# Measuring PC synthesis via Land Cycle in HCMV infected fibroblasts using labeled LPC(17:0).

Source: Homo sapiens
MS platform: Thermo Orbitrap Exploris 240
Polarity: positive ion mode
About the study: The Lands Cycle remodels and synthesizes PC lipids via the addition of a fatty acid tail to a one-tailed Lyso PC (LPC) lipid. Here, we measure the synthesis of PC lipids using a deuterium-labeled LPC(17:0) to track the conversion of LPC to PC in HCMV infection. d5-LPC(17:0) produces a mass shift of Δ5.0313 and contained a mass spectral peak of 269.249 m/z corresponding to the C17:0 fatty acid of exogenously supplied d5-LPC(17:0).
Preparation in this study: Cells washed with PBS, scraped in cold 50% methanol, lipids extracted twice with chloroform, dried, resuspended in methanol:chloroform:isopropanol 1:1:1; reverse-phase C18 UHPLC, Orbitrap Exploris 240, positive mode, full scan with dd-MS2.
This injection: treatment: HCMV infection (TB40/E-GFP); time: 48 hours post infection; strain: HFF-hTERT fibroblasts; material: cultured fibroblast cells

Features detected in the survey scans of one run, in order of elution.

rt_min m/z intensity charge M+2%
9.79 779.7967 1.6e5 1 18
9.80 887.7288 8.6e4 - -
9.82 920.3115 2.1e5 1 69
9.84 586.5397 9.2e4 1 -
9.86 891.7565 8.3e4 1 -
9.88 703.5849 7.9e5 1 12
9.88 768.7070 5.9e5 1 15
9.88 1054.2969 5.5e5 1 91
9.88 740.6764 3.8e5 1 12
9.88 886.7254 1.8e5 - -
9.88 509.4563 1.8e5 1 -
9.88 537.4876 1.2e5 1 -
9.88 912.7395 1.2e5 - -
9.88 967.8202 1.1e5 1 -
9.88 725.6410 9.3e4 - -
9.89 675.5900 5.7e5 1 13
9.89 754.7285 5.3e5 1 17
9.89 670.6346 4.5e5 1 14
9.89 740.7122 8.3e4 1 -
9.90 635.5974 6.5e5 1 12
9.92 684.6138 2.5e5 1 -
9.92 724.7177 1.3e5 1 -
9.94 680.6918 1.7e5 1 -
9.95 451.4873 1.5e5 1 -
9.95 473.4692 1.1e5 1 -
9.96 696.6502 9.7e4 - -
9.98 660.6144 8.3e4 - -
10.01 916.7087 8.2e4 1 -
10.02 806.7608 8.8e4 1 -
10.03 722.6663 1.3e5 1 -
10.07 724.5280 1.5e5 1 -
10.08 684.6502 2.0e5 1 -
10.08 600.5561 1.6e5 1 -
10.08 900.7415 1.3e5 1 28
10.08 1404.9907 1.1e5 1 64
10.10 679.6027 3.7e5 1 16
10.10 780.7236 1.2e5 1 -
10.11 687.6767 9.4e4 1 -
10.13 814.6770 1.1e5 1 -
10.13 750.5409 8.1e4 1 -
10.14 766.7075 2.0e5 1 -
10.14 995.3305 1.6e5 - -
10.14 898.7709 8.3e4 1 -
10.15 996.3294 1.6e5 1 32
10.15 994.3297 1.5e5 - -
10.15 926.7569 8.5e4 - -
10.16 810.7548 5.1e5 1 15
10.17 383.3309 1.8e5 - -
10.17 731.6162 1.5e5 1 -
10.17 796.7388 1.2e5 - -
10.17 687.5690 9.2e4 1 -
10.18 1128.3152 3.9e5 1 103
10.18 1432.0087 8.5e4 - -
10.22 1431.0060 9.5e4 - -
10.24 630.6187 1.4e5 1 -
10.26 738.5436 8.3e4 1 -
10.28 1419.0062 2.9e5 1 38
10.28 1423.9619 1.6e5 1 47
10.28 969.8358 8.4e4 1 -
10.33 614.5700 9.6e4 1 -
10.34 698.6661 2.7e5 1 11
10.35 810.7547 1.1e6 1 19
10.35 731.6162 3.6e5 1 14
10.35 703.6212 1.6e5 1 -
10.35 702.5435 1.1e5 1 -
10.36 796.7390 3.6e5 1 -
10.36 782.7595 2.5e5 1 -
10.36 663.6295 1.8e5 1 26
10.36 828.6927 1.7e5 1 -
10.36 768.7079 1.7e5 1 19
10.36 912.7890 1.6e5 1 -
10.36 1446.0250 1.3e5 - -
10.36 752.7493 1.1e5 1 -
10.36 708.7231 8.5e4 1 -
10.38 1449.9768 9.5e4 1 -
10.39 712.6452 2.2e5 1 15
10.39 1445.0207 1.9e5 - -
10.43 1435.0287 1.3e5 - -
10.45 890.8398 1.1e5 1 -
10.46 1437.9779 1.8e5 1 44
10.46 501.5007 1.3e5 1 -
10.46 1459.9601 8.2e4 1 57
10.47 1433.0216 3.1e5 1 -
10.47 479.5187 2.4e5 1 -
10.47 1070.3485 1.3e5 1 33
10.47 496.5452 1.1e5 - -
10.47 1068.3490 1.1e5 1 -
10.49 1202.3338 3.0e5 1 -
10.49 594.1609 1.2e5 - -
10.50 773.5884 8.5e4 - -
10.51 738.6604 9.8e4 1 -
10.53 846.8389 9.4e4 1 -
10.54 812.6551 2.9e5 1 18
10.54 655.5660 1.1e5 - -
10.55 896.7481 2.6e5 1 22
10.56 712.6817 1.1e5 1 -
10.56 1471.0364 8.8e4 1 -
10.56 503.3561 8.7e4 - -
10.57 926.8018 2.7e5 1 21
10.57 1459.0358 1.5e5 1 -
10.60 1447.0367 3.8e5 1 -
10.60 842.7081 2.7e5 1 17
10.60 1473.9750 1.0e5 1 72
10.61 681.5818 1.0e5 1 -
10.63 1451.9925 1.9e5 1 47
10.63 764.6765 9.1e4 1 -
10.64 1449.0436 1.3e5 - -
10.67 660.5697 2.0e5 1 26
10.67 533.5291 1.4e5 1 -
10.67 744.6633 1.1e5 1 35
10.67 665.5249 9.8e4 1 -
10.67 759.6473 9.4e4 - -
10.68 550.5558 1.2e5 1 -
10.71 752.6766 1.0e5 1 -
10.73 594.1602 1.2e5 - -
10.77 1461.0519 2.0e5 1 48
10.77 1473.0522 1.2e5 - -
10.78 1277.3538 3.3e5 1 78
10.78 1276.3534 2.6e5 - -
10.79 1466.0086 1.1e5 1 52
10.80 754.6921 6.7e5 1 14
10.80 838.7860 4.2e5 1 16
10.80 856.7239 2.1e5 1 19
10.80 941.8212 1.0e5 1 -
10.81 759.6474 1.5e5 1 -
10.86 824.7704 3.1e5 1 17
10.86 740.6765 2.8e5 1 12
10.87 940.8178 1.7e5 - -
10.87 778.6920 1.3e5 - -
10.87 862.7860 1.1e5 - -
10.87 918.8711 8.8e4 1 -
10.94 771.6477 8.2e4 - -
10.96 892.7388 1.7e5 1 -
10.97 850.7858 2.6e5 1 -
10.97 766.6922 2.5e5 1 -
10.97 976.8326 1.1e5 1 -
10.99 507.5500 1.0e5 1 -
10.99 1475.0665 9.6e4 1 -
11.00 804.7081 9.5e4 1 -
11.01 594.1607 2.1e5 - -
11.05 876.8015 3.5e5 1 26
11.05 870.7394 2.9e5 1 16
11.05 1350.3725 2.8e5 1 -
11.05 954.8330 2.8e5 1 18
11.05 862.7856 1.2e5 - -
11.05 1217.3865 9.5e4 1 71
11.05 875.6947 9.1e4 1 -
11.05 750.5588 8.2e4 1 -
11.08 838.7861 2.7e5 - -
11.09 792.7076 3.3e5 1 18
11.09 797.6629 1.0e5 - -
11.15 594.1607 5.3e5 - -
11.16 864.8015 4.3e5 1 -
11.16 888.8020 9.3e4 - -
11.17 780.7077 4.2e5 1 -
11.17 578.5869 1.1e5 1 -
11.18 785.6633 1.1e5 1 -
11.18 561.5602 8.8e4 1 -
11.21 818.7234 2.1e5 - -
11.22 902.8170 1.6e5 1 -
11.23 978.8482 7.6e5 1 33
11.23 899.7098 3.1e5 1 -
11.23 884.7558 1.3e5 1 -
11.24 894.7547 1.1e6 1 -
11.24 819.7268 1.1e5 - -
11.24 968.8490 1.1e5 - -
11.24 936.8038 9.1e4 1 -
11.28 288.9219 1.1e5 - -
11.30 768.7077 8.5e5 1 16
11.30 885.6730 8.4e5 1 27
11.30 852.8015 7.7e5 1 21
11.30 950.7952 7.6e5 1 26
11.30 863.6912 5.6e5 1 26
11.30 806.7233 5.3e5 1 19
11.30 890.8169 4.4e5 1 22
11.30 922.7647 4.2e5 1 27
11.30 907.7285 2.8e5 1 23
11.30 773.6629 2.3e5 1 -
11.30 811.6790 1.6e5 1 27
11.30 811.7567 1.2e5 1 -
11.30 936.7784 1.2e5 - -
11.30 937.7813 1.1e5 - -
11.31 838.7855 1.9e5 1 -
11.33 1425.3913 2.7e5 1 79
11.33 1424.3899 1.8e5 - -
11.34 720.6657 8.8e4 1 -
11.35 617.5269 9.4e4 1 -
11.40 794.7233 1.1e6 1 19
11.40 878.8171 9.8e5 1 22
11.40 799.6787 3.2e5 1 22
11.40 864.8014 2.0e5 1 -
11.40 836.7704 1.0e5 1 -
11.41 868.7387 9.5e4 1 -
11.42 832.7391 3.3e5 1 -
11.43 837.6944 1.2e5 1 -
11.43 766.7426 9.1e4 1 26
11.44 844.7389 1.7e5 1 -
11.44 928.8325 1.5e5 - -
11.46 870.7545 7.4e5 1 -
11.46 954.8480 6.2e5 1 22
11.46 983.8723 2.4e5 1 -
11.46 917.8360 2.2e5 - -
11.46 940.8306 2.0e5 1 -
11.46 953.8358 1.3e5 - -
11.47 875.7097 2.3e5 1 -
11.50 825.6943 4.8e5 1 20
11.50 891.8208 2.5e5 - -
11.50 924.7851 1.7e5 1 -
11.50 862.7859 1.6e5 1 -
11.50 929.8363 1.3e5 - -
11.51 787.6787 2.1e5 1 20
11.51 792.7590 1.1e5 1 -
11.51 824.7700 8.3e4 - -
11.52 594.1609 1.4e5 - -
11.53 782.7234 8.5e5 1 17
11.53 866.8172 5.9e5 1 22
11.53 966.8484 5.4e5 1 -
11.53 938.8170 3.6e5 1 -
11.53 923.7810 1.9e5 - -
11.53 952.8328 1.7e5 - -
11.53 825.7708 1.0e5 1 -
11.54 917.6997 1.8e5 1 42
11.57 688.6028 7.2e5 1 13
11.57 772.6967 6.4e5 1 19
11.57 693.5581 4.3e5 1 14
11.57 758.6811 1.0e5 1 -
11.60 1498.4091 1.2e5 1 -
11.60 813.7691 8.6e4 1 -
11.62 813.6944 4.0e5 1 -
11.62 631.5423 8.8e4 - -
11.63 851.7100 3.7e5 1 -
11.63 851.7863 1.4e5 - -
11.63 850.7864 1.3e5 - -
11.63 921.7734 1.2e5 - -
11.65 638.5870 1.3e5 1 -
11.65 550.3525 1.1e5 1 -
11.67 748.6967 5.6e5 1 16
11.67 664.6026 4.8e5 1 14
11.67 643.5425 4.1e5 1 12
11.67 722.6811 3.8e5 1 16
11.67 916.8324 3.2e5 - -
11.67 878.8166 3.0e5 - -
11.67 920.7698 1.7e5 - -
11.67 928.8327 1.6e5 - -
11.67 888.8016 1.5e5 1 -
11.67 1004.8641 1.4e5 1 -
11.67 724.5278 1.4e5 1 -
11.67 502.2928 1.1e5 - -
11.67 970.7854 1.1e5 1 -
11.67 734.6811 1.1e5 - -
11.67 815.7027 1.0e5 - -
11.67 853.7170 9.8e4 - -
11.67 780.7574 9.1e4 1 -
11.68 669.5581 4.7e5 1 10
11.68 858.7545 2.3e5 1 -
11.68 589.5913 1.1e5 - -
11.72 839.7100 6.4e5 1 18
11.72 839.7863 2.6e5 1 -
11.72 876.8029 2.2e5 - -
11.72 923.8796 1.5e5 1 -
11.72 569.3665 1.1e5 - -
11.72 993.8678 8.6e4 - -
11.72 855.6843 8.4e4 - -
11.73 943.8517 3.7e5 - -
11.73 908.7701 1.1e5 1 -
11.74 801.6943 4.5e5 1 21
11.75 877.7255 1.0e6 1 21
11.75 866.8158 2.7e5 1 27
11.75 838.7867 1.7e5 - -
11.75 877.8031 1.6e5 - -
11.75 893.6991 1.2e5 1 -
11.76 942.8480 5.5e5 - -
11.76 914.8170 3.0e5 1 -
11.77 619.5424 8.3e5 1 -
11.77 1216.0952 1.0e5 1 -
11.78 614.5870 1.0e5 - -
11.79 784.6967 8.3e5 1 15
11.79 756.6654 5.8e5 1 13
11.79 735.5478 3.8e5 1 17
11.79 741.6294 3.7e5 1 -
11.79 698.6814 3.3e5 1 -
11.79 884.7700 2.3e5 1 -
11.79 770.6802 2.0e5 1 -
11.79 1316.1267 1.3e5 1 -
11.79 728.6341 8.6e4 1 -
11.81 911.8796 1.2e5 1 -
11.83 919.7150 1.8e5 1 -
11.83 934.7866 9.0e4 - -
11.84 865.7258 4.9e5 1 22
11.84 864.8018 4.4e5 - -
11.84 827.7843 2.0e5 1 -
11.84 843.6835 1.2e5 - -
11.84 964.7388 8.8e4 - -
11.85 968.8636 8.9e5 1 -
11.85 940.8324 4.5e5 1 -
11.85 865.8029 4.2e5 - -
11.86 892.8324 8.4e5 1 -
11.86 682.6498 3.0e5 1 -
11.86 901.7955 2.9e5 - -
11.86 926.7997 2.6e5 1 -
11.86 926.8529 2.4e5 1 -
11.86 661.5319 2.0e5 1 -
11.86 1572.4292 1.8e5 1 -
11.86 902.8185 1.7e5 1 -
11.86 1027.9731 1.4e5 1 -
11.86 949.8957 1.4e5 1 -
11.86 696.6653 1.3e5 - -
11.86 1450.2782 8.8e4 1 80
11.86 738.5433 8.5e4 1 -
11.88 1268.1269 6.6e5 1 52
11.88 1263.1712 4.3e5 1 58
11.88 710.6809 3.9e5 1 -
11.88 910.7853 2.3e5 1 -
11.88 713.5458 9.4e4 1 -
11.89 1313.1867 1.0e5 1 77
11.90 1318.1429 1.8e5 1 72
11.91 760.6968 4.3e5 1 -
11.91 732.6653 2.8e5 1 26
11.91 746.6810 1.1e5 - -
11.91 702.5430 1.1e5 1 -
11.91 688.1997 8.9e4 - -
11.92 711.5477 1.6e5 1 -
11.92 992.8641 9.7e4 1 -
11.92 929.8381 8.9e4 - -
11.93 937.8952 2.8e5 1 -
11.93 905.8357 1.8e5 - -
11.94 922.7856 9.1e5 1 -
11.94 890.8169 6.0e5 1 -
11.94 1006.8792 4.9e5 1 -
11.94 853.8010 4.6e5 1 -
11.94 927.7411 2.5e5 1 -
11.94 964.8332 8.2e4 1 -
11.95 858.7569 1.0e5 1 -
11.95 921.7150 9.4e4 1 -
11.96 894.8482 1.2e6 1 27
11.96 869.6994 2.1e5 1 22
11.96 892.7442 9.7e4 - -
11.97 815.7100 4.2e5 1 21
11.97 881.8353 1.6e5 1 -
11.97 852.8027 1.2e5 - -
11.98 800.7280 9.9e5 1 22
11.98 721.5893 6.9e5 1 17
11.98 692.6297 3.6e5 1 19
11.98 697.5895 3.5e5 1 -
11.98 777.7313 2.2e5 1 -
11.98 786.7125 1.6e5 1 24
11.98 758.6805 1.2e5 1 -
11.98 737.5632 8.7e4 - -
11.99 891.7413 1.6e5 - -
11.99 743.6452 1.1e5 - -
12.00 886.7855 5.6e5 1 -
12.00 736.6968 5.5e5 1 -
12.00 708.6656 3.3e5 1 -
12.00 1320.1580 2.4e5 1 50
12.00 963.9108 2.4e5 - -
12.00 762.7121 1.9e5 1 -
12.00 1316.2069 1.8e5 1 -
12.00 722.6807 1.6e5 1 -
12.00 1315.2036 1.3e5 - -
12.00 678.6184 1.1e5 1 -
12.01 687.5477 2.3e5 1 -
12.01 954.7601 1.0e5 - -
12.01 739.5617 9.2e4 - -
12.03 948.8012 4.0e5 1 -
12.03 633.5581 3.8e5 1 14
12.03 1282.1438 9.0e4 1 -
12.04 916.8324 8.8e5 1 -
12.04 879.8178 7.8e5 1 -
12.04 878.8189 5.0e5 - -
12.04 841.8012 4.3e5 1 24
12.04 925.8945 3.3e5 1 23
12.04 895.7152 2.8e5 1 -
12.04 1032.8953 2.2e5 1 -
12.04 712.6971 1.4e5 1 -
12.04 846.7557 1.0e5 1 -
12.04 662.6080 1.0e5 - -
12.04 948.7349 8.7e4 - -
12.04 1491.3123 8.2e4 - -
12.04 752.5595 8.2e4 - -
12.05 906.8480 8.9e5 1 -
12.05 857.6997 1.4e5 1 -
12.05 964.9146 1.3e5 - -
12.05 995.8826 1.2e5 - -
12.05 953.7575 1.1e5 - -
12.05 947.7299 8.5e4 - -
12.07 929.7567 1.8e5 1 28
12.10 924.8013 7.1e5 1 -
12.10 994.8790 1.4e5 - -
12.11 1008.8949 4.0e5 1 -
12.11 355.0698 9.3e4 - -
12.12 716.6341 5.5e5 1 -
12.12 800.7280 4.0e5 1 18
12.12 724.6963 2.9e5 1 16
12.12 721.5894 2.4e5 1 -
12.12 696.6656 1.8e5 1 -
12.12 1647.4474 9.0e4 1 -
12.12 550.2168 8.7e4 - -
12.13 675.5490 1.6e5 1 -
12.14 970.8793 1.2e6 1 -
12.14 951.9107 6.4e5 1 24
